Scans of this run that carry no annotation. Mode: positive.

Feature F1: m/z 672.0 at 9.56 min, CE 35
442.9 ... 4
541.9 ... 2
556.8 ... 35
557.9 ... 100
558.8 ... 6
625.6 ... 5

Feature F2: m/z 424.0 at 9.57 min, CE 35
308.9 ... 7
310.0 ... 37
310.9 ... 16
326.7 ... 3
327.9 ... 14
328.8 ... 3
347.2 ... 2
365.2 ... 2
377.0 ... 5
377.9 ... 18
382.9 ... 100
395.8 ... 8
396.8 ... 3
400.4 ... 20

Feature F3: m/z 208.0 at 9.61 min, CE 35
132.0 ... 11
134.0 ... 17
141.0 ... 13
147.8 ... 15
148.9 ... 10
151.9 ... 4
162.1 ... 24
164.0 ... 100
165.0 ... 5
166.5 ... 9
167.1 ... 44
179.1 ... 22
180.1 ... 16
185.2 ... 30
187.0 ... 33
190.0 ... 43
191.9 ... 10
193.1 ... 13
194.0 ... 14
204.0 ... 4

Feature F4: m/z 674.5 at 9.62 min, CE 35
429.9 ... 4
442.9 ... 4
443.9 ... 4
444.9 ... 5
445.9 ... 2
542.8 ... 4
543.8 ... 4
545.0 ... 3
557.7 ... 45
558.8 ... 74
559.8 ... 100
560.8 ... 63
627.9 ... 4
628.9 ... 16
646.5 ... 6
655.7 ... 2

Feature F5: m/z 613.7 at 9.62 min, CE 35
214.9 ... 5
458.9 ... 3
459.9 ... 2
482.9 ... 4
499.0 ... 7
500.0 ... 5
539.0 ... 3
539.8 ... 3
565.8 ... 3
566.8 ... 100
567.8 ... 45
583.4 ... 7
584.3 ... 33
584.9 ... 12
585.6 ... 21
586.7 ... 3

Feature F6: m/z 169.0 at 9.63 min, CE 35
127.8 ... 100
145.8 ... 6

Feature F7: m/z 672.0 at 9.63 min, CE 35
442.8 ... 4
443.8 ... 4
540.8 ... 2
541.8 ... 3
556.8 ... 34
557.8 ... 100
558.7 ... 7
625.7 ... 3

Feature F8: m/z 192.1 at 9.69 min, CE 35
84.0 ... 80
99.0 ... 6
119.1 ... 9
128.9 ... 15
130.9 ... 19
134.3 ... 11
135.1 ... 19
146.0 ... 42
147.0 ... 55
147.9 ... 38
149.8 ... 38
151.0 ... 77
156.1 ... 100
164.0 ... 76
169.1 ... 6
170.9 ... 18
171.7 ... 10
173.0 ... 31
174.1 ... 44
174.9 ... 6
180.3 ... 15
182.5 ... 11

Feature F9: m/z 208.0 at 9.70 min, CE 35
84.8 ... 27
111.8 ... 11
121.0 ... 9
133.9 ... 18
138.9 ... 11
150.0 ... 27
151.1 ... 6
162.0 ... 7
164.0 ... 47
166.9 ... 100
168.8 ... 5
180.0 ... 43
184.5 ... 21
190.0 ... 37
192.0 ... 16
193.1 ... 18
197.1 ... 7

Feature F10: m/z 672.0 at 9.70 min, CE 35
443.0 ... 3
444.0 ... 2
556.8 ... 36
557.8 ... 100
558.8 ... 6
625.7 ... 3

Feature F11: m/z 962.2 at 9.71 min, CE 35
641.8 ... 2
718.6 ... 4
734.9 ... 5
848.6 ... 100
863.6 ... 4
953.9 ... 10

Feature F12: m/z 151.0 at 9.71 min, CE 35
109.8 ... 100
127.9 ... 5

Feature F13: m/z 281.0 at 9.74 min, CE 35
236.9 ... 5
239.8 ... 100
249.1 ... 3
253.0 ... 6
257.0 ... 4
257.8 ... 4
263.1 ... 6
265.1 ... 26

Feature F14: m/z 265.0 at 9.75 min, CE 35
223.8 ... 100
241.7 ... 19

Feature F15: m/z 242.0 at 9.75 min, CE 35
182.8 ... 22
195.9 ... 12
197.8 ... 5
198.8 ... 2
200.8 ... 100
214.0 ... 3
218.9 ... 9
224.0 ... 10

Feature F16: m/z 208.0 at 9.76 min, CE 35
83.9 ... 9
84.8 ... 6
92.7 ... 18
96.1 ... 14
127.1 ... 26
134.0 ... 23
138.0 ... 30
139.1 ... 12
146.3 ... 7
151.8 ... 6
162.0 ... 66
162.8 ... 47
164.0 ... 36
164.8 ... 14
166.9 ... 100
172.5 ... 22
178.4 ... 18
180.1 ... 57
185.1 ... 56
188.0 ... 17
190.0 ... 97

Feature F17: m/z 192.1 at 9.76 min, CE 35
83.8 ... 38
109.0 ... 7
118.9 ... 53
126.9 ... 4
130.0 ... 4
133.0 ... 13
133.9 ... 14
136.0 ... 11
146.1 ... 66
147.0 ... 63
148.0 ... 93
149.8 ... 47
150.9 ... 100
156.1 ... 66
157.1 ... 8
164.0 ... 15
169.0 ... 5
171.3 ... 30
174.0 ... 56
179.6 ... 10
180.3 ... 13
183.1 ... 14

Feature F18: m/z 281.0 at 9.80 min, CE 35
136.1 ... 2
183.0 ... 3
189.0 ... 2
233.2 ... 4
235.0 ... 15
236.2 ... 4
236.9 ... 13
239.2 ... 20
239.9 ... 100
248.9 ... 7
251.1 ... 5
253.0 ... 7
257.5 ... 4
263.0 ... 15
265.1 ... 88
269.3 ... 2
271.5 ... 3

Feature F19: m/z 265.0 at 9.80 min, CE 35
223.9 ... 100
241.8 ... 19

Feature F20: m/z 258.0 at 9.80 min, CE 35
198.9 ... 100
212.0 ... 8
216.7 ... 23
240.0 ... 4

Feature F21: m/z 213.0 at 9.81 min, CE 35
107.1 ... 3
108.9 ... 3
127.1 ... 5
142.9 ... 5
148.9 ... 86
150.8 ... 5
154.9 ... 16
159.3 ... 4
165.0 ... 16
166.9 ... 55
167.7 ... 6
168.9 ... 33
170.1 ... 5
171.0 ... 19
171.9 ... 24
173.1 ... 4
183.0 ... 61
184.9 ... 32
186.0 ... 4
191.1 ... 5
195.0 ... 100
203.9 ... 5

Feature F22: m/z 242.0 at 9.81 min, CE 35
182.8 ... 20
195.9 ... 13
197.9 ... 8
198.9 ... 3
199.9 ... 5
200.8 ... 100
213.9 ... 4
218.7 ... 14
223.9 ... 11
241.8 ... 2

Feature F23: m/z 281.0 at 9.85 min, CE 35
235.0 ... 5
236.9 ... 8
239.0 ... 19
239.8 ... 100
253.1 ... 4
257.8 ... 4
263.1 ... 9
265.1 ... 45
267.2 ... 3

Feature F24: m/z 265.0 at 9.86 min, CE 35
219.0 ... 2
223.8 ... 100
241.6 ... 18

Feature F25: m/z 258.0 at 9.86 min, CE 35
198.9 ... 100
211.8 ... 15
214.9 ... 2
216.8 ... 30
229.3 ... 3
234.7 ... 6
239.0 ... 3
239.9 ... 8

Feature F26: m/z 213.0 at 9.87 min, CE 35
68.7 ... 4
87.9 ... 9
124.9 ... 4
127.0 ... 6
143.0 ... 3
145.3 ... 3
149.0 ... 40
153.0 ... 3
154.9 ... 5
157.0 ... 4
164.9 ... 4
166.8 ... 100
168.0 ... 3
169.1 ... 16
170.9 ... 23
171.9 ... 31
177.0 ... 7
183.0 ... 21
185.0 ... 7
192.3 ... 6
195.0 ... 65
204.0 ... 6

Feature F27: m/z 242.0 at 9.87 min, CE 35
182.9 ... 28
195.9 ... 15
197.9 ... 8
198.8 ... 5
200.0 ... 4
200.8 ... 100
213.9 ... 4
218.8 ... 11
223.9 ... 50
241.7 ... 4

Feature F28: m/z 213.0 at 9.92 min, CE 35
87.8 ... 4
126.9 ... 5
142.9 ... 3
149.0 ... 12
152.7 ... 3
154.9 ... 3
165.0 ... 3
166.7 ... 100
168.9 ... 6
169.8 ... 2
171.1 ... 11
171.8 ... 30
183.0 ... 8
184.9 ... 6
189.8 ... 4
192.3 ... 5
194.9 ... 35
200.8 ... 7
204.1 ... 4

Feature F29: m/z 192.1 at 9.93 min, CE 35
83.8 ... 8
118.8 ... 10
131.9 ... 2
133.5 ... 3
136.0 ... 4
146.1 ... 4
147.1 ... 14
147.9 ... 26
149.1 ... 3
149.9 ... 58
150.8 ... 100
153.0 ... 2
156.0 ... 7
164.0 ... 25
168.9 ... 2
171.1 ... 14
171.7 ... 5
173.9 ... 12
180.1 ... 19

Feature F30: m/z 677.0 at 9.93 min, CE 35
431.0 ... 14
546.9 ... 15
560.9 ... 20
562.7 ... 47
563.4 ... 29
586.6 ... 16
602.9 ... 26
619.7 ... 100
630.1 ... 41
630.7 ... 45
647.7 ... 11
648.9 ... 23

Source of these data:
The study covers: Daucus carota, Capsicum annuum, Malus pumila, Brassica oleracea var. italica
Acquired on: LTQ-FT (Thermo Fisher Scientific)
Sample: isolate: KDRI2022_SE62_KP004; tissue: root; organism: Daucus carota
Study: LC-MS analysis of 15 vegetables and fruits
